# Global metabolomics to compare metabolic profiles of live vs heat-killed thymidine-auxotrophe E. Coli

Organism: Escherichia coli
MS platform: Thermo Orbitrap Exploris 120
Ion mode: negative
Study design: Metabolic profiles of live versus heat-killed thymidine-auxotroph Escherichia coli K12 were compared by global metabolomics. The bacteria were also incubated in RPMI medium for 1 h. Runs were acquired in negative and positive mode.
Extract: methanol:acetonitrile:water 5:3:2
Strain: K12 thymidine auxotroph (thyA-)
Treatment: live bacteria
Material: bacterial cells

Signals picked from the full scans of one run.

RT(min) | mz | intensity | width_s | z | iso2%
2.13 | 145.963 | 2.0e6 | 3 | - | -
2.13 | 313.239 | 1.3e6 | 1 | 1 | -
2.13 | 352.202 | 1.2e6 | 13 | - | -
2.14 | 419.151 | 8.0e6 | 19 | - | -
2.14 | 421.148 | 3.4e6 | 18 | 1 | -
2.14 | 366.168 | 7.9e5 | 11 | - | -
2.14 | 479.118 | 7.8e5 | 20 | - | -
2.14 | 367.161 | 7.4e5 | 11 | - | -
2.15 | 80.917 | 1.3e6 | 8 | - | -
2.16 | 315.254 | 1.2e7 | 2 | 1 | -
2.16 | 257.176 | 1.7e7 | 1 | 1 | -
2.16 | 171.139 | 4.7e6 | 1 | - | -
2.16 | 587.471 | 3.6e6 | 1 | 1 | -
2.16 | 563.381 | 1.1e6 | 2 | 1 | -
2.16 | 430.871 | 7.9e5 | 1 | - | -
2.17 | 136.892 | 4.0e6 | 3 | - | -
2.17 | 365.164 | 6.5e6 | 19 | - | -
2.17 | 145.963 | 2.3e6 | 12 | - | -
2.17 | 203.082 | 8.5e5 | 33 | - | -
2.17 | 243.197 | 7.9e5 | 2 | - | -
2.18 | 351.203 | 2.9e7 | 16 | - | -
2.18 | 377.299 | 1.9e6 | 16 | - | -
2.18 | 78.919 | 1.5e6 | 26 | - | -
2.18 | 611.402 | 1.2e6 | 8 | - | -
2.18 | 313.079 | 2.2e6 | 2 | - | -
2.19 | 171.139 | 1.5e7 | 2 | 1 | -
2.19 | 501.435 | 4.5e6 | 2 | 1 | 7
2.19 | 477.344 | 1.6e6 | 2 | 1 | -
2.19 | 392.309 | 2.8e6 | 15 | - | -
2.19 | 469.282 | 1.0e6 | 16 | 1 | -
2.20 | 375.294 | 9.4e7 | 20 | 1 | 4
2.20 | 411.170 | 4.9e6 | 14 | - | -
2.20 | 352.207 | 3.6e6 | 16 | - | -
2.20 | 255.233 | 2.5e6 | 36 | - | -
2.20 | 449.294 | 2.9e6 | 10 | 1 | -
2.20 | 473.385 | 2.6e6 | 11 | - | -
2.21 | 519.391 | 1.3e7 | 14 | 1 | 7
2.21 | 306.197 | 2.4e6 | 11 | - | -
2.21 | 403.289 | 1.8e6 | 14 | - | -
2.21 | 579.358 | 1.2e6 | 12 | 1 | -
2.21 | 347.262 | 1.0e6 | 16 | - | -
2.21 | 389.309 | 2.5e8 | 17 | 1 | 3
2.21 | 365.219 | 3.6e7 | 12 | 1 | -
2.21 | 305.197 | 3.1e7 | 12 | 1 | 7
2.21 | 533.406 | 1.7e7 | 13 | 1 | -
2.21 | 467.287 | 1.4e7 | 21 | 1 | -
2.21 | 453.271 | 5.6e6 | 21 | 1 | -
2.21 | 271.228 | 2.1e6 | 3 | 1 | -
2.21 | 465.307 | 1.5e6 | 16 | 1 | -
2.21 | 327.254 | 9.2e5 | 2 | - | -
2.21 | 97.328 | 8.3e5 | 16 | - | -
2.21 | 405.304 | 7.8e5 | 13 | - | -
2.21 | 413.166 | 7.4e5 | 4 | - | -
2.22 | 451.291 | 1.4e6 | 12 | 1 | -
2.22 | 283.264 | 1.1e6 | 33 | - | -
2.22 | 378.294 | 8.2e5 | 15 | - | -
2.23 | 361.278 | 3.2e6 | 15 | - | -
2.23 | 367.215 | 2.5e6 | 11 | 1 | -
2.23 | 367.223 | 9.2e5 | 7 | - | -
2.23 | 313.239 | 8.7e5 | 1 | - | -
2.23 | 391.306 | 1.2e7 | 16 | - | -
2.23 | 425.185 | 5.4e6 | 13 | - | -
2.23 | 136.892 | 4.0e6 | 2 | - | -
2.23 | 687.579 | 3.7e6 | 14 | 1 | -
2.23 | 617.482 | 1.3e6 | 11 | - | -
2.24 | 134.895 | 1.5e7 | 9 | - | -
2.24 | 136.892 | 5.0e6 | 3 | - | -
2.24 | 417.341 | 1.3e6 | 12 | - | -
2.24 | 407.266 | 3.1e6 | 21 | - | -
2.24 | 533.352 | 1.3e6 | 13 | 1 | -
2.24 | 269.212 | 9.8e5 | 3 | - | -
2.25 | 426.188 | 1.1e6 | 10 | - | -
2.25 | 366.222 | 4.1e6 | 3 | - | -
2.25 | 474.388 | 8.9e5 | 8 | - | -
2.26 | 134.895 | 7.5e6 | 2 | - | -
2.26 | 408.269 | 7.9e5 | 3 | 1 | -
2.26 | 202.079 | 4.4e6 | 28 | - | -
2.26 | 535.403 | 9.4e5 | 9 | - | -
2.27 | 701.594 | 5.1e6 | 15 | 1 | -
2.27 | 593.373 | 1.6e6 | 13 | - | -
2.28 | 116.929 | 1.6e7 | 4 | - | -
2.28 | 185.155 | 1.5e6 | 1 | 1 | -
2.28 | 515.450 | 9.0e5 | 2 | - | -
2.28 | 535.413 | 7.4e5 | 11 | - | -
2.29 | 297.244 | 1.2e6 | 2 | - | -
2.29 | 417.172 | 8.0e5 | 12 | - | -
2.30 | 411.234 | 8.9e5 | 13 | - | -
2.31 | 344.175 | 1.8e6 | 14 | 1 | -
2.31 | 329.288 | 8.7e5 | 29 | 1 | -
2.32 | 366.223 | 2.5e6 | 4 | - | -
2.32 | 716.524 | 2.2e6 | 24 | 1 | -
2.32 | 397.255 | 2.2e6 | 21 | - | -
2.32 | 742.539 | 7.6e5 | 11 | - | -
2.32 | 703.511 | 5.5e6 | 22 | - | -
2.32 | 165.041 | 9.8e5 | 2 | - | -
2.32 | 116.929 | 1.7e7 | 15 | - | -
2.32 | 117.929 | 2.0e6 | 9 | - | -
2.32 | 470.261 | 1.9e6 | 26 | - | -
2.32 | 423.074 | 7.8e5 | 2 | - | -
2.33 | 339.200 | 7.5e5 | 78 | 1 | -
2.33 | 704.515 | 1.5e6 | 22 | 1 | -
2.33 | 344.170 | 7.4e5 | 8 | - | -
2.34 | 445.239 | 1.9e7 | 23 | - | -
2.34 | 521.220 | 1.8e6 | 26 | 1 | 48
2.34 | 735.482 | 9.7e5 | 1 | - | -
2.34 | 136.892 | 3.3e6 | 1 | - | -
2.34 | 311.169 | 1.7e6 | 41 | - | -
2.37 | 443.242 | 5.0e7 | 24 | 1 | -
2.37 | 341.174 | 3.7e7 | 16 | 1 | 40
2.37 | 702.508 | 1.2e7 | 23 | - | -
2.37 | 503.209 | 1.5e6 | 22 | - | -
2.37 | 457.258 | 1.2e6 | 18 | - | -
2.37 | 345.168 | 9.3e5 | 14 | - | -
2.37 | 297.153 | 8.2e5 | 17 | - | -
2.37 | 401.141 | 2.4e6 | 19 | 1 | -
2.37 | 367.270 | 1.5e6 | 6 | - | -
2.37 | 325.184 | 1.4e6 | 43 | - | -
2.37 | 447.236 | 1.0e6 | 22 | - | -
2.37 | 719.487 | 7.6e5 | 7 | - | -
2.37 | 446.243 | 3.7e6 | 24 | - | -
2.37 | 735.482 | 9.4e5 | 2 | 1 | -
2.38 | 665.440 | 2.5e6 | 2 | 1 | 10
2.38 | 342.173 | 1.7e6 | 15 | - | -
2.38 | 381.260 | 1.3e6 | 22 | 1 | -
2.38 | 379.244 | 1.0e6 | 18 | - | -
2.38 | 199.170 | 2.2e6 | 2 | 1 | -
2.39 | 529.466 | 1.4e6 | 2 | 1 | -
2.39 | 271.228 | 8.9e5 | 2 | - | -
2.39 | 367.269 | 1.7e6 | 2 | - | -
2.40 | 691.456 | 1.2e7 | 2 | 1 | 9
2.40 | 403.138 | 1.2e6 | 18 | - | -
2.40 | 563.248 | 8.8e5 | 25 | - | -
2.40 | 491.191 | 7.5e5 | 20 | 1 | -
2.41 | 265.148 | 7.6e5 | 78 | 1 | -
2.41 | 717.471 | 9.8e6 | 2 | 1 | -
2.41 | 369.268 | 8.6e5 | 7 | - | -
2.41 | 136.892 | 3.0e6 | 2 | - | -
2.43 | 536.381 | 1.2e6 | 40 | - | -
2.44 | 136.892 | 2.5e6 | 2 | - | -
2.44 | 80.917 | 1.5e6 | 4 | - | -
2.45 | 442.267 | 1.2e6 | 31 | - | -
2.46 | 117.929 | 1.5e6 | 6 | - | -
2.46 | 367.269 | 1.8e6 | 5 | - | -
2.46 | 126.965 | 8.5e5 | 105 | - | -
2.48 | 585.360 | 7.7e5 | 77 | - | -
2.49 | 705.471 | 3.6e6 | 3 | 1 | 16
2.49 | 145.963 | 2.3e6 | 5 | - | -
2.49 | 441.263 | 5.6e6 | 38 | - | -
2.49 | 728.524 | 7.4e5 | 14 | - | -
2.50 | 367.270 | 1.9e6 | 3 | - | -
2.50 | 365.250 | 8.5e5 | 10 | - | -
2.51 | 587.339 | 8.3e6 | 86 | 1 | 43
2.51 | 789.529 | 8.9e5 | 1 | 1 | -
2.51 | 134.895 | 7.6e6 | 1 | - | -
2.51 | 515.282 | 1.2e6 | 51 | - | -
2.52 | 365.280 | 9.8e5 | 56 | - | -
2.53 | 731.487 | 3.0e6 | 2 | 1 | -
2.53 | 367.269 | 1.8e6 | 3 | - | -
2.53 | 78.919 | 1.4e6 | 3 | - | -
2.53 | 80.917 | 1.3e6 | 6 | - | -
2.55 | 763.513 | 7.5e5 | 2 | 1 | -
2.58 | 365.265 | 1.3e8 | 76 | 1 | 37
2.58 | 693.471 | 1.3e7 | 2 | 1 | 9
2.58 | 487.268 | 9.3e5 | 75 | - | -
2.58 | 337.234 | 7.8e5 | 35 | 1 | -
2.58 | 153.869 | 7.6e5 | 10 | - | -
2.59 | 509.362 | 6.0e7 | 85 | - | -
2.59 | 443.259 | 2.3e6 | 37 | - | -
2.59 | 158.939 | 1.5e6 | 29 | - | -
2.59 | 393.296 | 1.1e6 | 66 | - | -
2.59 | 134.895 | 1.3e7 | 7 | - | -
2.59 | 136.892 | 4.2e6 | 7 | - | -
2.59 | 485.271 | 2.1e6 | 80 | - | -
2.59 | 135.895 | 1.7e6 | 7 | - | -
2.59 | 719.487 | 1.7e8 | 2 | 1 | 10
2.60 | 145.963 | 2.3e6 | 10 | - | -
2.60 | 78.919 | 1.3e6 | 6 | - | -
2.61 | 745.503 | 3.1e7 | 2 | 1 | 11
2.61 | 202.079 | 3.7e6 | 16 | - | -
2.61 | 82.834 | 1.4e6 | 2 | - | -
2.61 | 80.917 | 1.2e6 | 4 | - | -
2.61 | 367.269 | 1.8e6 | 1 | - | -
2.62 | 83.025 | 8.3e5 | 3 | - | -
2.63 | 117.929 | 1.5e6 | 5 | - | -
2.63 | 367.269 | 1.9e6 | 2 | - | -
2.63 | 513.356 | 1.3e6 | 83 | - | -
2.63 | 481.331 | 7.5e5 | 71 | - | -
2.64 | 227.202 | 1.8e6 | 2 | 1 | -
2.64 | 557.497 | 8.8e5 | 2 | - | -
2.64 | 369.268 | 8.5e5 | 6 | - | -
2.65 | 136.892 | 3.8e6 | 4 | - | -
2.65 | 80.917 | 1.3e6 | 2 | - | -
2.66 | 365.277 | 7.8e5 | 28 | - | -
2.66 | 367.269 | 1.8e6 | 2 | - | -
2.67 | 80.917 | 1.2e6 | 1 | - | -
2.69 | 80.917 | 1.2e6 | 2 | - | -
2.69 | 253.217 | 1.2e6 | 3 | 1 | -
2.69 | 145.963 | 2.1e6 | 2 | - | -
2.69 | 94.925 | 8.0e5 | 6 | - | -
2.70 | 83.025 | 7.9e5 | 1 | - | -
2.71 | 116.929 | 1.1e7 | 2 | - | -
2.71 | 145.963 | 2.2e6 | 2 | - | -
2.72 | 703.511 | 3.6e6 | 13 | - | -
2.73 | 80.917 | 1.3e6 | 5 | - | -
2.74 | 707.487 | 8.5e5 | 2 | 1 | -
2.75 | 117.929 | 1.4e6 | 9 | - | -
2.76 | 136.892 | 3.6e6 | 2 | - | -
2.76 | 694.270 | 3.0e6 | 7 | 1 | 27
2.76 | 367.269 | 1.8e6 | 10 | - | -
2.76 | 716.524 | 1.9e6 | 20 | 1 | -
2.76 | 75.284 | 1.3e6 | 12 | - | -
2.76 | 590.339 | 1.2e6 | 87 | - | -
2.77 | 681.552 | 9.4e5 | 11 | - | -
2.78 | 78.919 | 1.3e6 | 4 | - | -
2.79 | 158.939 | 1.4e6 | 4 | - | -
2.81 | 745.503 | 1.0e6 | 3 | 1 | -
2.81 | 117.929 | 1.3e6 | 3 | - | -
2.81 | 80.917 | 1.2e6 | 1 | - | -
2.82 | 365.250 | 9.8e5 | 27 | 1 | -
2.82 | 81.612 | 7.6e5 | 1 | - | -
2.82 | 78.919 | 1.2e6 | 3 | - | -
2.82 | 83.025 | 1.0e6 | 2 | - | -
2.83 | 733.502 | 4.6e7 | 3 | 1 | 10
2.83 | 81.501 | 2.3e6 | 2 | - | -
2.83 | 791.461 | 8.1e5 | 3 | 1 | 48
2.83 | 145.963 | 2.3e6 | 3 | - | -
2.84 | 116.929 | 1.1e7 | 8 | - | -
2.84 | 136.892 | 4.2e6 | 5 | - | -
2.84 | 202.079 | 3.7e6 | 13 | - | -
2.84 | 135.895 | 1.6e6 | 8 | - | -
2.85 | 759.518 | 2.7e6 | 3 | 1 | 10
2.85 | 681.552 | 9.6e5 | 4 | - | -
2.87 | 116.929 | 1.0e7 | 2 | - | -
2.87 | 117.929 | 1.4e6 | 3 | - | -
2.87 | 136.892 | 3.9e6 | 4 | - | -
2.87 | 75.284 | 1.4e6 | 6 | - | -
2.87 | 78.919 | 1.3e6 | 3 | - | -
2.87 | 145.963 | 2.2e6 | 1 | - | -
2.87 | 367.269 | 1.8e6 | 2 | - | -
2.87 | 158.939 | 1.4e6 | 2 | - | -
2.87 | 80.917 | 1.3e6 | 4 | - | -
2.87 | 681.552 | 8.7e5 | 2 | - | -
2.89 | 92.928 | 1.6e6 | 6 | - | -
2.90 | 367.269 | 1.9e6 | 1 | - | -
2.91 | 158.939 | 1.6e6 | 4 | - | -
2.91 | 681.550 | 9.6e5 | 4 | - | -
2.91 | 136.892 | 3.4e6 | 2 | - | -
2.91 | 117.929 | 1.3e6 | 4 | - | -
2.91 | 94.925 | 1.0e6 | 5 | - | -
2.92 | 681.552 | 8.8e5 | 3 | - | -
2.93 | 367.269 | 1.7e6 | 2 | - | -
2.93 | 94.925 | 1.0e6 | 2 | - | -
2.93 | 78.919 | 1.3e6 | 3 | - | -
2.93 | 369.268 | 8.2e5 | 35 | 1 | -
2.94 | 135.895 | 1.5e6 | 8 | 1 | -
2.94 | 75.284 | 1.5e6 | 3 | - | -
2.94 | 80.917 | 1.4e6 | 6 | - | -
2.94 | 83.058 | 9.9e5 | 1 | - | -
2.95 | 83.169 | 8.9e5 | 1 | - | -
2.96 | 721.503 | 1.1e7 | 3 | 1 | 10
2.96 | 145.963 | 2.5e6 | 7 | - | -
2.96 | 747.518 | 7.7e7 | 3 | 1 | 11
2.96 | 83.058 | 4.0e6 | 2 | - | -
2.96 | 136.892 | 4.0e6 | 4 | - | -
2.96 | 83.169 | 1.6e6 | 1 | - | -
2.96 | 78.919 | 1.2e6 | 6 | - | -
2.98 | 681.550 | 1.2e6 | 7 | - | -
2.98 | 805.477 | 8.9e5 | 6 | 1 | -
2.99 | 773.534 | 2.0e7 | 3 | 1 | 12
2.99 | 85.949 | 8.5e5 | 2 | - | -
2.99 | 510.365 | 2.0e7 | 84 | - | -
2.99 | 512.362 | 7.2e6 | 85 | 1 | -
2.99 | 75.284 | 1.5e6 | 3 | - | -
3.00 | 117.929 | 1.3e6 | 6 | - | -
3.00 | 153.869 | 1.1e6 | 47 | - | -
3.01 | 136.892 | 4.2e6 | 1 | - | -
3.02 | 80.917 | 1.3e6 | 3 | - | -
3.02 | 94.925 | 9.1e5 | 2 | - | -
3.03 | 255.233 | 8.8e6 | 2 | 1 | 2
3.03 | 136.892 | 3.9e6 | 3 | - | -
3.03 | 585.528 | 2.0e6 | 3 | 1 | 10
3.03 | 92.928 | 1.6e6 | 3 | - | -
3.03 | 367.269 | 1.6e6 | 5 | - | -
3.04 | 75.284 | 1.6e6 | 1 | - | -
3.05 | 145.963 | 2.4e6 | 4 | - | -
3.05 | 367.269 | 1.6e6 | 2 | - | -
3.07 | 83.025 | 1.3e6 | 1 | - | -
3.07 | 78.919 | 1.2e6 | 2 | - | -
3.09 | 92.928 | 2.1e6 | 4 | - | -
3.09 | 135.895 | 1.1e6 | 6 | - | -
3.09 | 343.171 | 5.4e6 | 52 | - | -
3.09 | 367.269 | 1.6e6 | 6 | - | -
3.09 | 78.919 | 1.2e6 | 1 | - | -
3.09 | 681.552 | 1.1e6 | 5 | - | -
3.10 | 511.359 | 2.2e7 | 85 | - | -
3.10 | 341.174 | 1.3e7 | 53 | - | -
3.10 | 80.917 | 1.4e6 | 3 | - | -
3.10 | 75.284 | 1.9e6 | 8 | - | -
3.10 | 660.470 | 8.2e5 | 4 | 1 | 13
3.11 | 117.929 | 1.2e6 | 6 | - | -
3.11 | 78.919 | 1.3e6 | 2 | - | -
3.12 | 659.466 | 2.2e6 | 4 | - | -
3.13 | 367.269 | 1.5e6 | 8 | - | -
3.13 | 94.925 | 1.4e6 | 4 | - | -
3.13 | 681.549 | 1.2e6 | 3 | - | -
3.14 | 78.919 | 1.3e6 | 4 | - | -
3.14 | 695.587 | 9.3e5 | 24 | 1 | -
3.15 | 92.928 | 2.3e6 | 3 | - | -
3.16 | 681.551 | 1.0e6 | 2 | - | -
3.16 | 401.141 | 1.1e6 | 45 | - | -
3.17 | 342.173 | 7.4e5 | 47 | - | -
3.17 | 94.925 | 1.4e6 | 1 | - | -
3.18 | 571.325 | 1.8e6 | 67 | - | -
3.18 | 681.551 | 1.2e6 | 2 | - | -
3.19 | 78.919 | 1.3e6 | 8 | - | -
3.19 | 693.581 | 7.9e5 | 15 | - | -
3.19 | 92.928 | 2.4e6 | 5 | - | -
3.19 | 773.534 | 8.5e5 | 4 | 1 | 19
3.20 | 668.236 | 7.4e5 | 4 | 1 | -
3.20 | 116.929 | 1.1e7 | 5 | - | -
3.21 | 80.917 | 1.2e6 | 1 | - | -
3.21 | 94.925 | 1.4e6 | 2 | - | -
3.22 | 666.239 | 2.3e6 | 5 | - | -
3.22 | 681.549 | 1.1e6 | 4 | - | -
3.23 | 158.939 | 2.2e6 | 22 | - | -
3.23 | 367.268 | 1.3e6 | 16 | - | -
3.23 | 145.963 | 2.3e6 | 9 | - | -
3.23 | 80.917 | 1.4e6 | 2 | - | -
3.24 | 681.550 | 1.3e6 | 4 | - | -
3.25 | 117.929 | 1.3e6 | 7 | - | -
3.26 | 75.284 | 2.0e6 | 2 | - | -
3.26 | 94.925 | 1.4e6 | 4 | - | -
3.26 | 367.269 | 1.6e6 | 7 | - | -
3.27 | 116.929 | 1.1e7 | 2 | - | -
3.27 | 92.928 | 2.2e6 | 2 | - | -
3.27 | 80.917 | 1.4e6 | 2 | - | -
3.29 | 704.569 | 9.2e5 | 45 | - | -
3.29 | 681.549 | 1.2e6 | 4 | - | -
3.30 | 116.929 | 1.2e7 | 3 | - | -
3.30 | 92.928 | 2.2e6 | 4 | - | -
3.30 | 94.925 | 1.5e6 | 3 | - | -
3.30 | 135.895 | 1.3e6 | 27 | - | -
3.31 | 117.929 | 1.2e6 | 4 | - | -
3.32 | 80.917 | 1.3e6 | 4 | - | -
3.32 | 78.919 | 1.3e6 | 2 | - | -
3.32 | 75.284 | 2.0e6 | 1 | - | -
3.32 | 723.610 | 1.8e6 | 28 | - | -
3.35 | 570.331 | 1.5e6 | 78 | - | -
3.35 | 681.551 | 1.3e6 | 3 | - | -
3.36 | 761.534 | 1.1e7 | 4 | 1 | 11
3.36 | 80.917 | 1.1e6 | 1 | - | -
3.36 | 116.929 | 1.1e7 | 5 | - | -
3.36 | 342.178 | 1.7e6 | 49 | - | -
3.36 | 145.963 | 2.5e6 | 7 | - | -
3.36 | 78.919 | 1.5e6 | 2 | - | -
3.37 | 569.329 | 4.1e6 | 67 | - | -
3.37 | 75.284 | 2.1e6 | 3 | - | -
3.37 | 654.462 | 1.1e6 | 55 | - | -
3.37 | 647.306 | 8.3e5 | 43 | - | -
3.38 | 92.928 | 2.1e6 | 5 | - | -
3.38 | 78.919 | 1.4e6 | 3 | - | -
3.38 | 725.616 | 1.3e6 | 28 | - | -
3.38 | 681.549 | 1.2e6 | 5 | - | -
3.39 | 75.284 | 2.1e6 | 3 | - | -
3.40 | 145.963 | 2.1e6 | 1 | - | -
3.41 | 116.929 | 1.1e7 | 3 | - | -
3.41 | 655.455 | 1.0e6 | 49 | - | -
3.41 | 719.596 | 8.0e5 | 28 | - | -
3.42 | 145.963 | 2.2e6 | 2 | - | -
3.43 | 523.378 | 1.1e6 | 44 | 1 | -
3.43 | 756.529 | 9.2e5 | 41 | - | -
3.44 | 80.917 | 1.3e6 | 4 | - | -
3.45 | 681.552 | 1.5e6 | 7 | - | -
3.45 | 116.929 | 1.2e7 | 5 | - | -
3.45 | 136.892 | 3.8e6 | 3 | - | -
3.45 | 92.928 | 2.3e6 | 3 | - | -
3.45 | 653.459 | 2.2e6 | 77 | - | -
3.45 | 721.603 | 1.3e6 | 31 | 1 | -
3.46 | 679.546 | 1.7e7 | 55 | - | -
3.46 | 145.963 | 2.6e6 | 6 | - | -
3.46 | 755.527 | 1.8e6 | 42 | - | -
3.46 | 757.524 | 8.6e5 | 41 | - | -
3.48 | 117.929 | 1.4e6 | 6 | - | -
3.49 | 92.928 | 2.4e6 | 3 | - | -
3.50 | 80.917 | 1.3e6 | 3 | - | -
3.53 | 117.929 | 1.3e6 | 1 | - | -
3.53 | 92.928 | 2.2e6 | 3 | - | -
3.54 | 677.549 | 4.2e7 | 55 | 1 | -
3.54 | 680.549 | 8.0e6 | 45 | 1 | -
3.54 | 75.284 | 2.2e6 | 18 | - | -
3.54 | 75.506 | 8.3e5 | 44 | - | -
3.54 | 75.395 | 7.9e5 | 44 | - | -
3.54 | 775.549 | 1.7e6 | 4 | 1 | 16
3.54 | 749.534 | 7.7e5 | 4 | 1 | -
3.55 | 78.919 | 1.3e6 | 8 | - | -
3.57 | 153.869 | 8.0e5 | 11 | - | -
3.58 | 94.925 | 1.8e6 | 16 | - | -
3.58 | 78.919 | 1.3e6 | 1 | - | -
3.58 | 283.264 | 5.5e6 | 3 | 1 | -
3.58 | 613.560 | 7.5e5 | 3 | 1 | -
